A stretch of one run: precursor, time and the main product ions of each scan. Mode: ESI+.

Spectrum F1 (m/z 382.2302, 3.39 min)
	373.7203 11
	373.2144 32
	363.2253 12
	362.7222 20
	232.1292 32
	221.1383 10
	210.1140 17
	188.1013 52
	177.1100 35
	166.0901 66
	155.0979 10
	144.0757 22
	133.0844 53
	89.0588 100

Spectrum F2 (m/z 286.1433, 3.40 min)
	286.1428 52
	283.8285 4
	263.1002 4
	238.9133 5
	193.9879 5
	138.0896 42
	123.0770 5
	121.0637 100
	107.0850 5
	107.0508 21
	103.0519 6
	93.0726 11

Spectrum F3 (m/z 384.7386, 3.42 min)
	221.1377 8
	199.1248 14
	177.1132 52
	164.1072 6
	155.0992 24
	146.0937 15
	133.0853 100
	131.0727 6
	124.0792 21
	102.0678 17
	90.0622 10
	89.0588 98
	87.0426 6
	80.0544 11

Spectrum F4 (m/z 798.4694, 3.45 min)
	798.4671 100
	781.4731 11
	569.7503 11
	503.6112 12
	460.0045 10
	339.0519 11
	235.1194 10
	175.0943 10
	139.1166 11
	133.0886 54
	107.0730 12
	103.0354 15
	103.0034 12
	90.0583 11

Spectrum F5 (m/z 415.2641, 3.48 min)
	406.2483 16
	265.1656 9
	243.1550 15
	221.1387 19
	199.1250 8
	188.1028 9
	177.1117 68
	175.0975 9
	155.0981 27
	134.0894 15
	133.0853 100
	124.0820 10
	89.0589 93
	87.0423 11

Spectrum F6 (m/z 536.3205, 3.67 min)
	536.3188 18
	527.8096 28
	527.3058 38
	525.3318 21
	524.8289 24
	254.1404 19
	221.1404 28
	193.0495 32
	188.1004 14
	177.1125 49
	144.0779 23
	133.0853 100
	90.0638 16
	89.0594 100

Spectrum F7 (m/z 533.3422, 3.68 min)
	533.3401 31
	527.8130 15
	527.3077 27
	525.8297 15
	525.3317 33
	524.8275 57
	519.2425 15
	516.8134 15
	516.3170 18
	221.1398 20
	193.0496 35
	177.1125 39
	133.0853 100
	89.0590 77

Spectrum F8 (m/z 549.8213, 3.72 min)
	538.3289 11
	265.1635 17
	254.1443 9
	243.1560 10
	221.1377 29
	199.1244 16
	188.1051 9
	177.1120 62
	166.0893 10
	155.0979 7
	134.0905 11
	133.0852 87
	89.0588 100
	87.0435 16

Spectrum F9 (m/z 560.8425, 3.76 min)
	553.8239 10
	549.3181 13
	243.1522 11
	221.1389 38
	199.1264 18
	188.1048 11
	177.1108 74
	155.1018 30
	146.0935 12
	133.0867 100
	131.0774 11
	102.0686 16
	89.0594 99
	87.0412 10

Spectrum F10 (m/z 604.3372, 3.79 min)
	604.3369 70
	602.3606 70
	601.8618 58
	593.8452 33
	593.3378 39
	276.1565 16
	254.1427 21
	232.1286 18
	221.1372 29
	199.1250 16
	193.0503 40
	177.1114 67
	133.0873 65
	89.0592 100

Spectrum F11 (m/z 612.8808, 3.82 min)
	612.8740 11
	611.3068 9
	265.1680 16
	252.1651 7
	221.1393 44
	210.1192 9
	199.1235 17
	177.1138 38
	166.0919 9
	133.0853 100
	124.0831 7
	90.0632 10
	89.0587 72
	87.0448 8

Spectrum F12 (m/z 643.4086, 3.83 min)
	643.4082 100
	637.8704 16
	637.3768 15
	635.8947 14
	635.3934 43
	634.8932 77
	254.1420 10
	221.1398 17
	210.1174 8
	188.1023 6
	177.1124 30
	133.0854 52
	89.0588 42
	87.0433 7

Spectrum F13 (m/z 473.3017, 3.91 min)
	265.1640 14
	254.1497 8
	243.1492 14
	232.1307 8
	221.1392 32
	199.1302 20
	188.1022 10
	177.1125 48
	166.0912 7
	155.1016 14
	144.0770 16
	133.0851 100
	124.0786 12
	89.0587 45

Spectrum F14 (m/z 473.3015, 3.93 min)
	221.1397 13
	199.1272 13
	177.1140 59
	173.0800 15
	166.0912 26
	155.1001 14
	146.0934 19
	133.0852 100
	131.0685 17
	124.0817 15
	102.0682 13
	89.0588 82
	87.0429 15
	80.0548 30

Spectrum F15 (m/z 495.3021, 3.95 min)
	265.1677 21
	221.1401 29
	199.1256 18
	188.1022 11
	177.1113 74
	168.1076 13
	155.0979 10
	146.0938 11
	134.0902 11
	133.0849 88
	124.0816 17
	102.0679 10
	89.0591 100
	87.0428 15

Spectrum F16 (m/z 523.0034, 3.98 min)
	309.1879 16
	276.1613 18
	265.1652 38
	232.1286 15
	221.1394 49
	210.1155 16
	199.1252 38
	188.1034 27
	177.1115 62
	166.0903 36
	155.0992 19
	133.0858 94
	124.0814 34
	89.0583 100

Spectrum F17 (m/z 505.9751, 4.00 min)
	243.1474 9
	221.1381 12
	199.1248 11
	177.1131 64
	175.0953 7
	168.1084 21
	164.1037 10
	155.0990 40
	133.0854 100
	124.0817 27
	102.0677 46
	89.0597 68
	87.0432 7
	80.0545 11

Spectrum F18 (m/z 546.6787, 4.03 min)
	265.1644 23
	243.1552 22
	232.1283 18
	221.1369 26
	210.1195 17
	188.1024 12
	177.1127 54
	155.0976 11
	146.0954 13
	134.0872 12
	133.0851 93
	102.0679 16
	89.0597 100
	80.0539 11

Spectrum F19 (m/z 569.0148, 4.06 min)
	567.3663 19
	243.1534 19
	232.1297 20
	221.1405 38
	199.1276 24
	188.1010 15
	178.1157 17
	177.1131 80
	155.1012 26
	133.0865 100
	124.0802 22
	102.0668 19
	89.0598 77
	80.0542 19

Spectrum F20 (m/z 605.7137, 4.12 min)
	270.8424 24
	256.1690 19
	243.1515 20
	221.1355 30
	199.1247 20
	177.1140 100
	155.1023 34
	146.0922 18
	144.0780 16
	133.0869 89
	124.0820 16
	117.0893 35
	103.0400 23
	89.0603 71

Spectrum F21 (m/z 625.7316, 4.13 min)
	624.0313 10
	623.0320 50
	622.0286 100
	540.0071 12
	455.9896 6
	413.9763 5
	411.9840 5
	393.9735 5
	331.9554 5
	287.9482 5
	269.9373 6
	245.9373 8
	133.0855 7
	89.0587 7

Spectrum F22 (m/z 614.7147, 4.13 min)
	607.3625 12
	309.1850 15
	287.1778 14
	257.1690 12
	221.1429 31
	199.1315 24
	188.1080 14
	177.1153 49
	155.0982 16
	133.0853 100
	124.0802 27
	103.0381 13
	102.0664 21
	89.0581 86

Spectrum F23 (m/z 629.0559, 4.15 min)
	627.3924 21
	620.3780 25
	614.7236 18
	243.1469 21
	230.1513 23
	221.1380 47
	177.1130 100
	155.1032 19
	146.0951 39
	133.0865 77
	117.0924 19
	102.0665 37
	89.0597 88
	80.0562 17

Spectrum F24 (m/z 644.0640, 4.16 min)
	642.0612 16
	641.4164 16
	635.4297 14
	265.1673 22
	243.1517 24
	177.1130 56
	168.1060 19
	166.0908 20
	146.0939 25
	133.0853 100
	131.0723 26
	124.0793 20
	89.0598 62
	80.0548 14

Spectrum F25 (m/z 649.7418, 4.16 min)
	647.0419 20
	641.7169 11
	320.8797 12
	315.1968 12
	265.1670 26
	221.1389 30
	199.1270 29
	177.1138 20
	146.0942 19
	133.0870 89
	124.0801 19
	100.9461 12
	89.0581 100
	87.0462 29

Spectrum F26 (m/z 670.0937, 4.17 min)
	670.1031 21
	665.7350 20
	665.0818 11
	664.7474 10
	664.4530 19
	664.0872 29
	243.1477 12
	221.1384 21
	177.1125 29
	155.0931 13
	133.0859 100
	117.0905 22
	115.0807 12
	89.0585 58

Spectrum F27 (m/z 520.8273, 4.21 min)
	415.2564 12
	309.1914 13
	221.1393 46
	199.1267 19
	177.1125 100
	175.0889 18
	168.1061 13
	155.1002 37
	146.0944 20
	133.0851 94
	124.0806 37
	89.0588 81
	87.0420 19
	80.0541 30

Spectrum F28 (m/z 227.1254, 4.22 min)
	227.1264 100
	167.1416 12
	129.9691 7
	93.9544 6

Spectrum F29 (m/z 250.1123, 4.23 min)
	250.1136 100
	233.1286 4
	227.9120 7
	226.9796 6
	194.0473 9
	184.0407 11
	183.0487 5
	182.0510 100
	166.0204 6
	165.0179 9
	151.0692 7
	145.0640 8
	134.0452 23

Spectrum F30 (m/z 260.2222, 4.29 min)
	260.2235 100
	242.2068 31
	231.2512 14
	231.1183 18
	215.0807 33
	214.2169 19
	191.0859 17
	186.0886 16
	184.2093 14
	182.9153 21
	171.0144 18
	153.0193 14
	147.1138 21
	129.0008 13

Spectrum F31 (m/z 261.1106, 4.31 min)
	261.1107 100
	231.1149 8
	216.0927 11
	215.0887 10
	214.2207 9
	209.1913 5
	202.0805 5
	191.0928 7
	189.0606 8
	176.0171 5
	173.1002 5
	134.9959 5
	95.0836 5
	87.0419 5

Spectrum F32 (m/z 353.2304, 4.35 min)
	353.2289 100
	336.0424 6
	335.2737 11
	334.2485 8
	293.0775 6
	247.9333 7
	221.1546 6
	201.1840 8
	191.1194 5
	150.0546 7
	148.0833 8
	133.0672 6
	130.1211 9
	121.1058 5

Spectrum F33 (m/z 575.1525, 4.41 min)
	358.1839 10
	284.1794 10
	279.8357 10
	221.1395 40
	177.1114 38
	168.1053 15
	163.0363 12
	155.0986 32
	146.0948 15
	133.0853 100
	124.0803 29
	117.0930 12
	102.0669 34
	89.0594 68

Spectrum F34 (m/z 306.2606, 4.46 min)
	306.2646 100
	283.0352 9
	259.2400 5
	214.9170 6
	214.2183 26
	209.1502 8
	183.1714 5
	162.0938 6
	156.0438 6
	121.1073 9
	113.0653 12
	111.1147 8
	95.0830 4
	93.9850 8

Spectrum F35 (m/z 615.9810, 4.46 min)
	548.3084 15
	477.9874 18
	353.9624 15
	289.9501 16
	269.9404 15
	227.9234 16
	221.1399 46
	206.9707 14
	177.1156 39
	166.0903 17
	144.0775 18
	133.0834 100
	102.0671 17
	89.0591 53

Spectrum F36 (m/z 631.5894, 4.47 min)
	265.1662 19
	232.1294 24
	219.1199 19
	199.1197 18
	188.1050 36
	177.1127 47
	168.1073 43
	155.1002 44
	146.0928 36
	133.0853 80
	124.0797 28
	102.0685 34
	89.0595 100
	80.0538 33

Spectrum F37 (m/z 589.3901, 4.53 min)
	587.3616 17
	309.1926 23
	243.1538 34
	199.1252 14
	183.1379 24
	177.1115 74
	155.0984 26
	146.0934 46
	134.0890 18
	133.0843 49
	124.0775 29
	102.0671 20
	89.0582 100
	87.0444 17

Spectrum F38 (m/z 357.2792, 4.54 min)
	275.1944 29
	243.2132 24
	215.1799 40
	195.1352 50
	189.1608 24
	181.1194 25
	173.1333 38
	167.1131 38
	161.1298 48
	159.1185 31
	147.1148 58
	145.0984 43
	135.1174 47
	133.1031 100

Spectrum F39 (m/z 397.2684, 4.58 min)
	397.2729 100
	395.2246 18
	358.3057 8
	357.2852 8
	344.9889 8
	339.2496 13
	315.1600 8
	200.0872 8
	163.1383 8
	139.0738 8
	128.1071 8
	96.0637 8
	87.0447 6
	86.0960 10

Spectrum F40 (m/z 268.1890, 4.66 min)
	268.1865 100
	266.1858 9
	251.1960 8
	251.1238 7
	250.1760 5
	199.9960 7
	121.1001 8
	109.0914 4
	97.1054 13

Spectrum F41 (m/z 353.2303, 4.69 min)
	353.2295 100
	349.3275 8
	335.2177 22
	319.7870 10
	309.1365 8
	289.0788 8
	267.1837 7
	230.0025 8
	223.1352 8
	207.0414 9
	126.0084 8
	123.1209 8
	121.0980 12
	103.0762 9

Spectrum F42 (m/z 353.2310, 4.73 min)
	353.2265 100
	351.2596 8
	351.1951 6
	337.2303 6
	335.2144 10
	317.9927 5
	307.1442 7
	268.1410 5
	259.2073 5
	249.1233 6
	248.9252 4
	200.0150 6
	179.0298 5
	159.0783 5

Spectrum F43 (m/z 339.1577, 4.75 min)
	339.1592 100
	337.1841 7
	329.1500 9
	266.2098 8
	215.0817 9
	185.0737 10
	169.1222 7
	159.9079 7
	156.0745 14
	137.0945 7
	136.0604 8
	134.0865 9
	107.0485 8
	85.1015 10

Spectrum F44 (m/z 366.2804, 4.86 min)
	366.2809 85
	308.2771 59
	307.2722 90
	263.1631 22
	262.2132 55
	240.2295 100
	211.1603 24
	209.1386 28
	203.1155 26
	191.1057 26
	177.0183 23
	157.0832 21
	131.0560 26
	126.0509 42

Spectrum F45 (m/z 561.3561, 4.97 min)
	561.3634 100
	559.1076 14
	518.1304 10
	349.2627 13
	339.7231 9
	293.2538 10
	291.0105 10
	185.0349 11
	173.0574 10
	159.1211 8
	133.9658 10
	133.0846 11
	107.0855 9
	89.0326 9

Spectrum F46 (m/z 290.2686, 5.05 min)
	290.2703 100
	274.2474 2
	272.2642 2
	243.2503 6
	242.2477 19
	170.0506 5
	169.1657 3
	167.1424 3
	151.1060 2
	143.0921 2
	122.0783 2
	118.0828 2
	113.0970 3
	82.0713 2

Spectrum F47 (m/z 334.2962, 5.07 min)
	334.2926 100
	332.2390 4
	273.1056 6
	262.2225 5
	258.9824 4
	252.2596 5
	242.2456 18
	228.2306 6
	220.9898 5
	145.0475 4
	144.0960 5
	127.0202 4
	118.0886 5
	86.0585 5

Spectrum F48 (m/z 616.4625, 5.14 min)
	616.4557 100
	539.9971 20
	393.9702 42
	329.9601 29
	321.1501 22
	309.9513 19
	290.9253 20
	247.9325 31
	246.9250 26
	245.9372 47
	233.1732 25
	227.9276 20
	212.9148 19
	117.0921 44

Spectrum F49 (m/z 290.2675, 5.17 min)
	290.2704 100
	288.2528 2
	272.2643 2
	247.1725 2
	242.2493 33
	234.1708 2
	227.2135 3
	205.0136 2
	166.0869 3
	122.0814 9
	120.0838 2
	118.0849 3
	109.0637 2
	88.0744 2

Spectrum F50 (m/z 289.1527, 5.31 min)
	289.1543 43
	272.2599 13
	265.1867 10
	245.1090 11
	243.2523 13
	242.2459 100
	228.2317 20
	198.0518 9
	122.0828 14
	118.0835 12
	118.0115 14
	106.0524 10
	95.0814 9
	88.0750 10

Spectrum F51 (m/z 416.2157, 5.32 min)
	135.0794 13
	120.0890 11
	119.0854 100

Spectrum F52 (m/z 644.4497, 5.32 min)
	231.2515 19
	230.2480 100
	135.0795 10
	119.0853 12

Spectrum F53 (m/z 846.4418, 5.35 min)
	437.1912 12
	434.2409 6
	433.2364 8
	432.2386 33
	416.2153 29
	415.2110 100
	282.1353 5
	281.1406 14
	230.2464 5
	135.0798 21
	120.0872 10
	119.0854 56

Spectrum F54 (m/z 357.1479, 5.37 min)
	357.1470 100
	355.1608 9
	340.2808 8
	332.1959 8
	323.2274 8
	274.1739 12
	261.0604 9
	257.2288 8
	251.1648 11
	208.9909 11
	194.8846 15
	181.0765 9
	177.1568 8
	157.1023 8

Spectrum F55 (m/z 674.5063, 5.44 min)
	674.5098 87
	658.4771 33
	657.4772 68
	501.1228 25
	367.1891 27
	365.1892 22
	316.2887 30
	217.1566 17
	176.1344 26
	175.1301 48
	129.0743 19
	117.0897 100
	100.0852 21
	89.0587 36

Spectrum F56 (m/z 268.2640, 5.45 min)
	268.2621 100
	238.1646 4
	233.1937 7
	209.1521 5
	161.1275 4
	121.0996 4
	116.9961 10
	100.9578 5
	98.9827 69
	81.0740 7
	77.0066 8

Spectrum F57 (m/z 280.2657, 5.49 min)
	280.2641 100
	278.2455 14
	277.2287 9
	262.2418 7
	250.2551 10
	232.9224 8
	187.1283 8
	184.2071 10
	173.0949 6
	162.1376 5
	125.1089 6
	82.0639 10

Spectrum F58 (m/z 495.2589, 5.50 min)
	495.2612 100
	493.5318 10
	489.2026 12
	435.2326 17
	423.1343 13
	419.1739 11
	375.2180 17
	352.2243 15
	203.1364 11
	184.0740 93
	183.1190 12
	176.1581 10
	175.1497 32
	133.1018 23

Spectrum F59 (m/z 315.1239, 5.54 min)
	299.2720 7
	298.2751 26
	281.2666 16
	280.2629 89
	278.2479 17
	262.2489 5
	260.2375 5
	250.2511 13
	197.1872 8
	150.0624 7
	149.0591 100
	109.1025 9
	105.0324 11
	91.0533 6

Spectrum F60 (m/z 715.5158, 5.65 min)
	693.3787 11
	602.3589 14
	407.3065 11
	391.1723 11
	388.1718 12
	372.1524 16
	371.1629 100
	363.2825 14
	349.2552 14
	291.2180 18
	239.1088 14
	233.1668 17
	175.1355 53
	117.0906 94

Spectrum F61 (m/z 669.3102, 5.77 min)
	669.3129 100
	667.3282 68
	610.2961 19
	609.2917 22
	607.3053 34
	547.2875 23
	489.2415 10
	427.2654 11
	227.1762 13
	171.1190 15
	169.1052 10
	166.0918 10
	121.0997 10
	89.0608 12

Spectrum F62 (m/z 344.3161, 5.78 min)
	344.3133 51
	326.3030 45
	326.2507 9
	325.2671 17
	309.2900 12
	308.2977 100
	306.2851 9
	278.2834 9
	276.2726 10
	242.2469 18
	209.1958 9
	197.1334 10
	137.1348 10
	95.0149 12

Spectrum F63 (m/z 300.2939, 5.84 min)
	300.2896 20
	286.1112 5
	284.2899 5
	283.2828 18
	282.2790 100
	268.2668 6
	255.2374 5
	252.2595 6
	229.2006 5
	149.1014 5
	121.1030 8
	105.0783 6
	96.0577 5
	81.0688 4

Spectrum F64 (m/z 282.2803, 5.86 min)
	282.2810 100
	265.2570 7
	240.2659 10
	181.1626 10
	176.1184 6
	141.1652 6
	139.1098 16
	137.1375 6
	128.0285 7
	115.0441 6
	98.1044 9
	90.0617 8
	88.0381 8
	85.1000 7

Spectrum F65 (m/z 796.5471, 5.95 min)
	796.5452 100
	794.4702 5
	792.5756 6
	497.3022 4
	457.9252 4
	455.2885 4
	454.2962 10
	429.3229 4
	313.2758 4
	282.2799 6
	199.1480 4
	177.1109 8
	133.0865 5
	89.0574 5

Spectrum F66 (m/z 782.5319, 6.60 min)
	782.5313 100
	780.5547 1
	779.5804 3
	778.5842 4
	761.5504 1
	89.0594 2

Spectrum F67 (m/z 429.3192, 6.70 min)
	429.3191 100
	427.3878 2
	325.3289 6
	324.3262 24

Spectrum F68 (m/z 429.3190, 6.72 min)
	429.3188 100
	427.3934 2
	326.3349 1
	325.3302 4
	324.3262 17
	132.0998 1

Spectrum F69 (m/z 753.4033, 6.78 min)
	753.4064 100
	751.8304 10
	751.5166 32
	751.4185 26
	750.4143 7
	694.3813 8
	693.3855 25
	691.4017 7
	633.3583 11
	573.3425 6
	513.3190 9
	453.2962 8
	184.0736 5
	133.0879 10

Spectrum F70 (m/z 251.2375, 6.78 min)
	251.2370 37
	201.0022 8
	184.1524 24
	177.0991 52
	177.0741 8
	170.0473 100
	160.0824 11
	153.0212 82
	110.9934 8
	101.1010 8
	100.1101 12
	98.0980 13
	97.1013 8
	83.0844 15

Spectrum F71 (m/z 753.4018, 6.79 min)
	753.4037 100
	751.5154 24
	751.4282 28
	750.4216 6
	695.3765 4
	694.3878 7
	693.3823 16
	691.3947 7
	633.3622 18
	574.3369 6
	573.3418 8
	513.3135 8
	393.2758 5
	177.1126 6

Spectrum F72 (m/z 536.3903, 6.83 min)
	533.3906 19
	530.8530 16
	530.3552 30
	528.8830 17
	527.8851 25
	439.2478 27
	323.2314 15
	301.2163 16
	254.1468 14
	232.1368 15
	210.1170 18
	177.1107 41
	133.0853 100
	89.0595 49

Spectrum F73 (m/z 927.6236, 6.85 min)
	927.6235 100
	925.6802 2
	925.4816 24
	924.6773 4
	924.5063 2
	923.6672 9
	923.4923 4
	866.4522 2
	865.4562 3
	745.4089 1
	685.3956 2
	221.1357 1
	133.0854 3
	89.0599 3

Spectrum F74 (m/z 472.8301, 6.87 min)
	464.8168 33
	464.3179 32
	373.7120 36
	373.2140 63
	221.1387 26
	210.1174 37
	188.1031 39
	177.1103 40
	166.0902 37
	144.0782 33
	133.0858 83
	127.1468 26
	124.0813 25
	89.0580 100

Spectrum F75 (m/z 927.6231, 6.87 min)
	927.6229 100
	925.6738 2
	925.4775 29
	924.6791 7
	924.5049 3
	923.6710 13
	923.4893 3
	865.4653 4
	805.4390 2
	746.4222 2
	685.3920 2
	625.3682 3
	133.0852 4
	89.0592 2

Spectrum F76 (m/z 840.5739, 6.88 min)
	840.5743 100
	838.4601 2
	837.6209 2
	837.4570 4
	836.6238 5
	780.4224 2
	779.4100 2
	719.4071 2
	659.3821 2
	599.3570 2
	539.3410 2
	133.0860 2

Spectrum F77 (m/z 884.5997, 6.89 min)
	884.6013 100
	882.9612 1
	882.4913 1
	881.6487 2
	880.6412 4
	133.0837 1
	89.0579 1

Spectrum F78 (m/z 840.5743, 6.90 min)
	840.5749 100
	838.4591 2
	837.6205 3
	837.4594 3
	836.6241 3
	779.4205 3
	659.3773 2
	539.3323 1
	133.0850 2

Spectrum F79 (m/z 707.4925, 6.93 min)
	707.4920 100
	705.5736 1
	704.5436 3
	703.5384 1
	687.5191 1
	686.5121 1
	184.0735 2
	133.0855 1
	89.0586 1

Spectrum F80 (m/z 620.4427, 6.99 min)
	620.4433 100
	558.0179 4
	540.0046 15
	477.9891 7
	475.9944 5
	413.9759 3
	393.9709 6
	331.9525 4
	289.9435 5
	287.9467 4
	269.9385 3
	247.9322 4
	246.9207 4
	245.9377 6

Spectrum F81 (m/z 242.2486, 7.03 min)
	242.2491 100
	223.2073 1
	219.9854 2
	200.0593 1
	166.0850 1
	162.0648 2
	151.0713 2
	133.0782 1
	97.0667 1
	85.1028 5

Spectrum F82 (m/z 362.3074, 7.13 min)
	362.3038 100
	360.3502 4
	345.3218 5
	343.2742 4
	343.1702 4
	342.2281 4
	245.1866 5
	139.0885 5
	138.0892 21
	137.0412 3
	122.9499 4
	122.0703 8
	121.0650 67
	102.0691 10

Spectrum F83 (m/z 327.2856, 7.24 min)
	327.2899 17
	311.3151 12
	311.2404 6
	310.3105 100
	291.2691 8
	280.2983 10
	252.8387 6
	143.1108 5
	125.1302 12
	119.0826 5
	111.1181 8
	95.0862 6
	83.0851 15
	81.0714 7

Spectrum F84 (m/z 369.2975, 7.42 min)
	369.2988 100
	367.3686 19
	352.3512 1
	350.3421 2
	104.0696 1
	103.1245 1
	86.0960 5

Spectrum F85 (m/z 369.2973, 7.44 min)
	369.2977 100
	367.3685 38
	352.3531 3
	351.3503 2
	350.3399 3
	86.0957 7

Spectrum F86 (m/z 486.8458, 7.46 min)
	486.8439 31
	485.3394 51
	478.3372 66
	373.2158 100
	362.2305 35
	299.2935 31
	221.1387 32
	210.1144 27
	188.1020 40
	177.1096 66
	166.0942 28
	144.0769 37
	133.0869 80
	89.0594 91

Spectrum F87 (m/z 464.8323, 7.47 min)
	456.8208 92
	456.3169 26
	351.7012 54
	351.2031 47
	333.1888 34
	271.2113 23
	254.1442 46
	243.1477 32
	210.1161 30
	199.1279 31
	188.1015 50
	177.1137 61
	133.0853 60
	89.0580 100

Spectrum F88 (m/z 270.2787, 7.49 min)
	270.2805 100
	251.2334 6
	233.2288 4
	209.1175 3
	177.1645 4
	153.1251 2
	123.1128 2
	115.0764 4
	109.1003 4
	102.0896 2
	97.0671 2
	95.0836 3
	88.0768 2
	79.0560 2

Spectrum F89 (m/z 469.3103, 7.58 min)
	469.3148 100
	467.3009 5
	450.4326 3
	449.3825 3
	411.3183 3
	351.2192 3
	336.2690 3
	315.2899 2
	310.1888 2
	186.0928 3
	151.9805 3
	95.0864 3
	92.0618 4
	80.0559 3

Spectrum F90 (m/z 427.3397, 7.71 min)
	427.3398 100
	166.0861 24
	120.0806 22

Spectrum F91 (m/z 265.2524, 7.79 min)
	265.2502 100
	248.2525 25
	247.2467 31
	177.1626 8
	169.1599 9
	150.1328 7
	149.1325 9
	121.0999 10
	107.0870 11
	105.0469 8
	97.1029 11
	95.0829 29
	93.0689 8
	81.0628 8

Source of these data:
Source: Homo sapiens
Instrument: maXis impact HD
Preparation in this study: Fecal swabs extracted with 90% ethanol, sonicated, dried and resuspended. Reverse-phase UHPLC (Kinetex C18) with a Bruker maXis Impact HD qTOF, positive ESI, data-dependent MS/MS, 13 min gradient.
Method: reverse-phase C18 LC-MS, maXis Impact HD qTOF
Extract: 90% ethanol-water
Material: stool (fecal swab)
Data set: American Gut Phase 1 - Metabolomics
